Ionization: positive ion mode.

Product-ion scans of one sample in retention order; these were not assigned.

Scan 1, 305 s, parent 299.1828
83.0862 89
141.0843 86
180.9122 104
195.1390 86
259.0139 122
268.1076 70
270.1969 131
289.1104 73
297.2324 107
299.1842 999

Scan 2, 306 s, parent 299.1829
113.0955 103
221.1533 97
239.2357 66
247.1206 60
254.1774 66
258.1495 66
265.1879 63
274.0582 63
297.2386 115
299.1817 999

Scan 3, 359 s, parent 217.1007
102.9734 111
152.9583 76
191.0414 57
201.0081 92
217.1040 999

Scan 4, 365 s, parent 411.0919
169.0679 45
175.1348 52
201.0505 71
259.1283 45
279.0327 45
330.9345 47
389.2816 55
402.7427 62
409.1987 57
411.0945 999

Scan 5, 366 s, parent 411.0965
141.0129 39
165.0220 39
183.0871 40
274.1108 44
294.1362 40
341.2467 44
363.0104 50
375.7396 44
388.9364 57
411.0928 999

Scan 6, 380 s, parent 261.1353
83.0198 666
131.0803 908
149.0150 666
157.0959 485
165.1004 515
175.0346 575
203.1115 848
205.8901 999
213.9709 485
239.0424 636

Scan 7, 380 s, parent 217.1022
110.9867 740
134.9764 851
139.0150 592
167.0279 740
176.1146 777
191.0085 851
192.9650 777
212.9773 629
212.9969 999

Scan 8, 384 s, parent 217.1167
82.9520 685
84.9591 588
112.9913 509
134.8908 568
157.0164 333
193.0031 999

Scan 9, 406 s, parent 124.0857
120.9798 52
124.0868 999

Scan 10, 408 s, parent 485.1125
173.0173 44
179.0033 39
209.0092 51
225.0717 44
385.2228 42
392.9155 42
438.2684 47
443.1900 39
483.2247 47
485.1138 999

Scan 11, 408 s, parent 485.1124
184.0730 35
211.1392 34
224.0625 40
227.0402 35
248.9856 34
297.0689 35
313.2693 57
348.2169 35
414.0058 36
485.1114 999

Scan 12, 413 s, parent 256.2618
83.0868 71
129.0893 78
133.0849 84
141.1659 71
142.1591 81
149.1337 68
211.1027 102
222.9928 124
243.0882 112
256.2628 999

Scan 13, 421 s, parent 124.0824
83.0614 999

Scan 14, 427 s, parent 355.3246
81.0676 104
97.0099 104
131.0755 83
135.0834 111
189.1716 83
313.2856 83
331.3019 999
332.3029 90
349.2455 83
355.3278 173

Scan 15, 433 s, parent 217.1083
134.8847 999
189.0988 766

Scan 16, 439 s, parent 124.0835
96.0444 42
118.9757 54
124.0856 999

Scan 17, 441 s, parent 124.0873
83.0608 61
124.0860 999

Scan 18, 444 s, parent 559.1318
99.0322 45
164.9291 50
225.0476 50
226.0479 45
291.1594 67
342.9845 50
371.1074 72
373.1005 63
557.2341 49
559.1298 999

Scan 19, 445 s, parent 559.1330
224.0670 34
225.0599 56
227.0510 36
287.0109 35
299.0572 63
357.0605 73
372.0965 38
373.1040 111
374.1061 56
559.1302 999

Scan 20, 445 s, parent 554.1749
223.0636 999
224.0655 235
225.0457 873
281.0520 240
285.0105 392
297.0809 252
299.0664 323
355.0739 481
371.1013 670
372.0998 487

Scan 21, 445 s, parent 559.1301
208.0286 29
223.0659 46
225.0025 29
225.0577 52
301.0572 54
372.1029 48
373.1042 92
374.1103 37
375.0893 27
559.1334 999

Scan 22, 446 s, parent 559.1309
87.0385 43
189.0165 39
223.0585 43
299.0875 65
301.0527 38
311.1028 39
371.0666 40
371.0923 55
373.1067 78
559.1301 999

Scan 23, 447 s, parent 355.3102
80.9990 90
95.0058 100
97.1023 103
107.0844 80
123.9276 100
286.0150 87
313.2896 353
331.3027 999
332.3068 177
349.3131 125

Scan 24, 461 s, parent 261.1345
221.0299 39
261.1322 999

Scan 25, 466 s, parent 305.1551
99.1159 61
139.0956 50
192.0957 80
223.1007 50
259.2460 50
269.0479 69
303.1213 53
303.1507 147
305.1561 999

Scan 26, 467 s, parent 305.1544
137.0551 55
234.1084 52
269.2525 44
303.1415 146
305.1552 999

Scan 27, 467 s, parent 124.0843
84.0580 50
124.0848 999

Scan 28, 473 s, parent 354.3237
75.0254 106
77.0092 134
117.0657 71
237.1011 74
313.2931 129
331.2159 85
331.3036 999
332.3084 134
349.2922 120
354.3206 311

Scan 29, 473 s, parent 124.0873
83.0597 113
124.0856 999

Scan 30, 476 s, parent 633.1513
239.0963 61
285.0057 50
298.0806 33
299.0585 42
355.0685 52
357.0706 60
372.1071 52
373.0945 86
431.0874 42
633.1514 999

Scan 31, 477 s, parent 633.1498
223.0655 32
226.0475 46
227.0398 35
297.0783 39
355.0713 44
371.1014 42
372.1017 32
373.0983 114
374.0969 52
633.1483 999

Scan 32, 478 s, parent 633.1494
223.0644 46
224.0654 47
227.0368 33
298.0857 37
299.0694 51
357.0667 84
371.1112 45
373.1003 106
374.0943 37
633.1503 999

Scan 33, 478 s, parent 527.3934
189.1257 83
238.0862 80
274.8859 70
283.1085 87
363.7920 93
505.3217 73
525.2058 73
525.2469 77
525.3350 146
527.3943 999

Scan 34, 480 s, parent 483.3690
128.9541 68
209.8871 61
210.0783 71
237.1043 133
287.1568 94
297.1255 68
319.0995 71
435.9224 68
480.5032 103
483.3646 999

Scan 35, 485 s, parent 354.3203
93.0362 171
95.0144 192
97.1024 71
121.0670 77
131.0877 68
147.0819 78
313.2867 97
331.3016 999
332.3047 269
354.3184 432

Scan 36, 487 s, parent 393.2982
127.0667 88
149.0184 122
163.0571 81
167.1064 98
184.8877 156
249.1743 85
277.0692 95
295.2316 88
391.1889 88
393.3018 999

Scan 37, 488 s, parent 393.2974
82.9459 79
149.0260 341
151.0939 58
154.0247 53
167.0368 55
196.1299 63
235.1300 66
303.2235 71
391.1946 92
393.2998 999

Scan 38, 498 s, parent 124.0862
83.0604 31
84.0560 67
124.0857 999

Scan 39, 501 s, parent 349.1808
167.9645 69
202.0456 66
216.9267 69
264.8857 92
319.9806 60
347.1686 58
349.1807 999

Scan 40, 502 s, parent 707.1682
80.9431 75
223.0593 110
285.0169 193
357.0692 83
371.1019 83
372.0962 94
373.1041 102
443.3505 83
534.8061 80
707.1740 999

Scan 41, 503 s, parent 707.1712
223.0629 37
225.0450 34
286.0101 55
300.0633 49
356.0726 39
361.0282 34
371.1010 45
372.1078 65
447.1215 72
707.1689 999

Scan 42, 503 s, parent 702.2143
223.0639 317
225.0446 483
285.0084 403
299.0629 682
355.0717 562
356.0740 289
359.0263 283
371.1035 999
429.0939 366
445.1169 424

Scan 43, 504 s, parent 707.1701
223.0657 32
297.0809 33
299.0656 33
300.0593 30
356.0682 37
357.0678 32
371.1021 54
373.0988 66
448.1134 32
707.1680 999

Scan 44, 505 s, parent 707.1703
227.0221 34
285.0049 48
297.0921 29
299.0725 39
300.0646 42
371.1035 49
372.0984 43
373.0921 74
447.1142 40
707.1683 999

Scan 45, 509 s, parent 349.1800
90.0606 73
129.0699 55
151.0957 76
153.1270 79
158.1100 79
289.1952 50
347.1737 172
349.1823 999

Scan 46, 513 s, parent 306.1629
80.9342 196
80.9454 189
137.1064 175
167.1468 175
169.0872 168
171.1123 175
256.1181 258
258.8610 196
289.1706 161
306.1610 999

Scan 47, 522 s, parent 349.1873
137.0956 425
163.1518 425
223.0961 524
235.1232 749
250.1536 400
251.1233 450
333.1923 550
347.1623 999
347.2375 799

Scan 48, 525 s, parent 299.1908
110.0981 588
151.1009 882
208.1284 882
254.2892 764
258.2527 588
263.2349 588
271.1236 676
279.1927 705
280.2367 999
297.2386 999

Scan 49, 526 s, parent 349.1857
151.0910 75
192.9107 87
292.0937 55
296.6768 45
303.8509 40
347.1722 182
349.1817 999

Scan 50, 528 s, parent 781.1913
117.0868 149
215.1421 107
266.9922 116
267.1545 116
299.0602 131
336.7310 122
356.0765 164
371.1020 113
372.1028 155
781.1812 999

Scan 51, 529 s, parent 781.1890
355.0704 52
356.0707 84
357.0604 76
359.0303 53
371.1019 118
372.0974 93
373.0958 48
446.1214 68
447.1178 54
781.1884 999

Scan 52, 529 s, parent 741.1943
167.0566 280
225.0458 222
239.0931 327
299.0617 999
301.0590 280
344.9785 176
359.0311 238
429.0864 291
430.0885 228
503.1066 456

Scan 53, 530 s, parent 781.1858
285.0115 68
297.0799 73
299.0645 77
301.0586 85
357.1015 61
359.0316 61
371.1017 180
372.0955 78
505.1033 66
781.1846 999

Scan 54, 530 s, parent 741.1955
167.0581 179
239.0965 202
299.0602 999
300.0623 292
301.0591 175
359.0269 206
361.0282 213
429.0890 328
503.1108 556
504.1102 298

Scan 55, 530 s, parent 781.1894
167.0573 81
223.0688 75
286.0109 113
299.0552 68
359.0341 71
371.0985 117
372.1071 77
373.0927 100
446.1271 77
781.1863 999

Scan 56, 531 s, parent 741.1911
225.0434 194
239.0936 243
281.0497 214
285.0078 214
299.0617 999
301.0642 271
355.0700 235
359.0335 201
503.1020 217
504.1069 170

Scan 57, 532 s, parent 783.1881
79.0521 54
99.0752 50
117.0922 101
125.0825 66
354.9373 57
371.1000 52
622.4403 54
779.5079 73
781.1917 999
783.1840 482

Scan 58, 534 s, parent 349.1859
83.0797 76
115.9410 47
126.0818 52
141.1634 45
162.9074 50
211.0908 109
235.1471 69
246.2295 47
276.1263 50
349.1839 999

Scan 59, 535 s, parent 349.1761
219.1365 325
235.0978 313
285.0526 229
291.1803 265
333.1915 192
347.1742 999
347.2116 277

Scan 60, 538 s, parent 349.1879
80.9471 59
154.0773 65
190.8967 43
217.1227 41
271.2646 36
289.1445 45
347.1279 99
347.1756 113
347.2245 61
349.1845 999

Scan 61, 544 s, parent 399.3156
138.0695 585
175.1292 756
190.8979 512
251.1207 585
277.1140 536
279.1237 585
338.3346 561
378.0090 561
397.2932 999
397.3332 609

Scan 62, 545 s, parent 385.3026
114.0913 269
123.0426 256
158.0449 295
184.1683 320
202.0851 320
338.2203 295
338.3434 999
340.3515 282
343.2256 269
351.2128 333

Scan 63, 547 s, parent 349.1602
89.0568 418
98.9831 345
141.0182 472
278.1992 381
293.1035 418
347.1560 999

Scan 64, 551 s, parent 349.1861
140.0075 37
179.1829 30
190.8999 47
207.1347 31
236.0927 29
262.1009 33
329.3391 41
347.1463 43
347.1776 67
349.1844 999

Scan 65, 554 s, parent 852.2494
223.0613 262
281.0520 235
285.0093 300
299.0624 583
355.0726 985
357.0709 273
359.0284 733
371.0998 999
373.1027 266
445.1252 453

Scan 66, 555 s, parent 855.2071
195.1478 110
225.0403 135
355.0692 235
359.0376 128
371.1007 414
373.0978 192
445.0836 92
445.1229 147
446.1118 141
855.2036 999

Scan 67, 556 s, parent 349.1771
85.1014 615
105.0716 691
178.9770 487
181.0485 564
242.9931 589
278.1070 538
334.2242 999
345.0769 769
347.1769 717
347.3497 641

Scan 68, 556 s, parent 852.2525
223.0656 202
299.0612 215
355.0692 487
359.0271 183
371.1013 999
429.0956 163
445.1212 176
446.1168 191
447.1160 128
815.2118 128

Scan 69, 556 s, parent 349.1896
89.0568 714
123.1164 685
149.0946 685
205.0578 571
231.1725 514
329.3567 657
331.1227 971
331.1823 600
347.1678 999
347.2015 742

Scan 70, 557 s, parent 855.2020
225.0461 263
299.0606 358
300.0658 192
355.0696 183
356.0698 202
371.0995 380
372.0948 224
445.1252 234
853.2579 158
855.2062 999

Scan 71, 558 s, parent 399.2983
131.9831 725
189.0993 650
226.8730 700
257.1903 650
266.0497 675
299.1649 675
341.8969 799
347.9109 675
355.2124 799
387.0065 999

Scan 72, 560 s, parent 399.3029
162.9047 681
190.9099 885
221.1152 636
272.9594 500
284.8087 545
328.8148 590
337.9955 613
358.0118 636
378.0039 999
397.1843 885

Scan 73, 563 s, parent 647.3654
116.0798 56
170.0313 48
190.8966 48
304.1414 48
377.2265 56
379.2054 54
477.7536 58
541.2916 52
598.5939 48
647.3643 999

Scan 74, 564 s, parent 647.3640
258.1342 49
285.1561 84
307.1367 47
382.1558 47
431.7635 82
613.3743 57
643.5332 49
644.0159 78
645.5480 94
647.3661 999

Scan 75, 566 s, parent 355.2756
157.9936 610
180.0518 694
190.9057 721
271.1487 694
289.8305 915
311.1627 610
314.9851 694
327.3017 915
338.3493 888
353.2227 999

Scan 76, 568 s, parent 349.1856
127.1487 35
152.0703 37
179.0573 32
211.0558 40
246.8921 50
287.1981 29
290.8257 32
330.1777 35
347.1707 119
349.1846 999

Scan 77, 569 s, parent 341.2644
95.0166 79
121.0986 59
123.0643 76
208.9074 62
227.2135 69
299.3226 69
323.3254 102
325.2014 59
339.1680 76
341.2656 999

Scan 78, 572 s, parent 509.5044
225.0871 122
225.2370 95
254.2495 364
255.2481 278
272.2748 131
282.2808 632
299.2994 180
310.3107 195
343.1958 104
509.5019 999

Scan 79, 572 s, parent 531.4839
109.0998 111
139.1490 77
184.0804 84
208.9088 104
216.2004 77
305.9784 81
361.2046 81
365.1556 84
521.5012 87
531.4838 999

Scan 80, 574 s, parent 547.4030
113.1324 155
193.0140 495
211.0202 194
261.1297 100
305.0264 87
305.1366 999
306.1422 133
323.1532 278
324.1491 116
427.2629 91

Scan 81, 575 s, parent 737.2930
99.0460 62
259.1585 87
259.9871 62
331.2456 92
457.2634 101
566.3067 71
569.3826 999
570.3828 539
571.3728 110
735.1213 69

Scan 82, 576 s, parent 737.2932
181.0865 65
261.1317 82
267.9482 97
307.1193 68
312.0640 65
398.9921 82
452.7477 74
457.2550 253
569.3801 999
570.3936 413

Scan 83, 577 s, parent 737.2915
153.0471 73
252.9712 63
253.1379 70
279.9035 61
352.2532 56
457.2572 94
569.3853 999
570.3882 535
571.3972 138
572.3898 73

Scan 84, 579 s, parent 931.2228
223.0676 117
288.0058 105
300.0696 94
357.0715 140
358.1687 105
372.0980 146
603.2360 94
879.8303 99
929.2204 999
931.2303 684

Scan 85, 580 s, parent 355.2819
191.1145 62
223.1000 53
227.0896 47
264.9344 47
312.0466 82
331.8124 44
353.1622 62
353.2644 142
353.3630 55
355.2832 999

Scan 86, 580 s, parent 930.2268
226.0432 215
285.0099 147
355.0688 227
359.0276 150
372.1044 179
373.0935 230
430.0883 202
431.0898 237
447.1258 202
930.2338 999

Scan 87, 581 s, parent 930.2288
299.0654 249
300.0547 200
355.0767 181
357.0632 249
371.1023 407
372.1028 219
373.1058 256
447.1183 237
927.3038 173
930.2241 999

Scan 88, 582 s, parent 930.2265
299.0617 399
355.0492 277
355.0750 204
356.0709 261
357.0684 555
371.0985 404
372.0963 281
431.0764 245
884.1276 265
930.2272 999

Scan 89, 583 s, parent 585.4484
152.0701 94
187.0020 81
190.9000 88
210.1385 85
254.2379 85
324.9021 100
471.1765 91
525.0103 81
583.2906 85
585.4460 999

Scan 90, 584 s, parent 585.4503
80.9454 74
123.0413 40
209.0805 41
248.8652 51
359.0079 40
529.3851 47
558.0094 64
559.0306 44
563.5067 44
585.4470 999

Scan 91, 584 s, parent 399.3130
157.0867 93
184.8862 74
206.9734 85
357.9972 90
367.9962 79
378.0060 120
387.0018 85
397.2999 74
397.3267 118
399.3119 999

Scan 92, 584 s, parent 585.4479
190.9034 44
229.0406 38
233.1546 28
305.0135 28
371.9851 40
503.1194 30
529.3852 89
558.0185 43
583.4486 42
585.4516 999

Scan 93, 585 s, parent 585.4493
80.9496 29
82.9441 17
190.9012 41
300.1924 21
409.1632 13
529.3852 15
530.3880 19
583.2959 16
583.4189 15
585.4479 999

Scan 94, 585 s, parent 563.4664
153.0534 152
209.1182 999
210.1183 95
212.1006 89
237.1139 593
238.1173 144
293.1752 195
310.3133 92
507.4070 206
563.4666 336

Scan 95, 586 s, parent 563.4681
153.0578 121
181.0522 123
191.1089 140
209.1191 793
210.1236 103
237.1146 999
238.1187 233
293.1740 524
507.4051 263
508.4059 200

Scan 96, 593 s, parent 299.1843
129.9888 102
147.0892 63
201.1081 54
238.0148 54
238.9198 51
253.1843 54
258.1308 68
297.1563 142
297.2585 148
299.1837 999

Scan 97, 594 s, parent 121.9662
80.9392 999

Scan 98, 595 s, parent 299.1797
82.9541 46
136.0418 49
149.1054 63
157.9768 56
243.1726 77
253.1753 142
258.1475 56
259.2156 58
277.0036 56
299.1837 999

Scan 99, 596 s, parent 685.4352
176.9973 57
320.6758 72
371.2365 57
398.1223 57
445.0592 78
524.8259 55
545.3621 72
647.3710 76
683.2363 72
685.4301 999

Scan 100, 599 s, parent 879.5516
217.1044 999
218.1080 198
371.2227 41
493.3286 46
513.3271 44
533.4832 44
551.3913 55
667.7766 55
809.2271 44
858.9212 46

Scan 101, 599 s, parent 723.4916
439.2007 63
495.2632 102
551.3264 63
607.3819 32
663.4597 114
664.4550 69
685.4351 999
686.4395 288
687.4396 56

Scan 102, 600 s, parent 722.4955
383.1395 48
439.2003 51
495.2615 90
551.3289 116
552.3335 58
607.3914 90
663.4541 189
664.4594 84
685.4356 999
686.4393 290

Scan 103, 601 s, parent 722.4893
383.1418 53
439.2017 49
495.2681 81
551.3281 142
552.3320 52
607.3919 85
663.4551 149
664.4593 124
685.4368 999
686.4401 264

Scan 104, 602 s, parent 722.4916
439.2039 48
495.2649 86
551.3307 86
552.3304 52
607.3915 66
663.4528 289
664.4595 139
665.4700 39
685.4366 999
686.4406 265

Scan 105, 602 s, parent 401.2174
271.1056 112
342.0229 124
352.6765 999
353.1953 203
353.6767 364
354.1823 87
360.1885 99
367.9980 134
399.3118 362
399.3697 149

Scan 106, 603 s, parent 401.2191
352.6777 384
353.1786 350
357.9955 171
360.1958 229
367.9987 462
378.0056 440
378.9924 189
387.0089 162
389.7099 164
399.3115 999

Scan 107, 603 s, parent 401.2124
115.9615 123
325.1536 160
329.0494 112
352.6821 467
353.1807 222
353.6713 198
360.1882 201
378.0023 409
389.7081 126
399.3037 999

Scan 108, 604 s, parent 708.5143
383.1372 165
440.2062 162
495.2687 376
551.3383 214
552.3297 289
607.4002 156
609.3959 178
663.4526 753
664.4953 246
708.5062 999

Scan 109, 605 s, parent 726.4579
664.4504 54
685.4364 999
686.4404 411
687.4450 108

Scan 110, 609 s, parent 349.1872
79.0520 45
249.1441 45
252.0994 51
271.2571 47
282.9008 39
331.2761 40
333.2025 37
347.1405 51
347.1775 103
349.1839 999

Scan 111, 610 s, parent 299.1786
132.9880 52
155.1085 75
200.0172 58
221.8993 66
235.0634 75
254.1868 98
282.2803 49
297.2375 95
299.1817 999

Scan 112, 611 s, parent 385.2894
151.0344 65
179.0196 87
179.1033 74
189.1335 76
195.2487 76
255.1255 71
383.2375 68
383.2785 177
383.3085 191
385.2924 999

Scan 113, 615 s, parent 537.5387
124.0913 152
273.1218 100
281.2953 237
282.2784 999
283.2823 296
299.3082 277
334.9796 84
422.7516 87
489.8170 152
537.5375 392

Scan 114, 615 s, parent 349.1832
137.9681 36
147.1188 39
217.0156 29
237.9996 28
273.0041 29
298.1194 45
304.2123 32
347.1817 144
347.2569 62
349.1850 999

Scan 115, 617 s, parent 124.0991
74.9385 411
83.0592 999
121.0751 450

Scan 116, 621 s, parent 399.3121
115.9629 166
133.9778 129
327.9910 119
345.9854 105
357.9987 166
374.9719 102
378.0038 177
387.0143 187
397.1827 136
399.3091 999

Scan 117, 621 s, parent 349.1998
106.9508 638
173.0814 724
217.9122 396
256.8910 396
290.0907 396
305.0793 482
305.1324 379
320.0762 396
331.1352 465
347.1853 999

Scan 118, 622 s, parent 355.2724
123.0396 874
123.1159 390
164.0793 359
189.9413 328
209.0600 422
251.0929 344
279.1259 671
288.1657 328
353.1432 359
353.1938 999
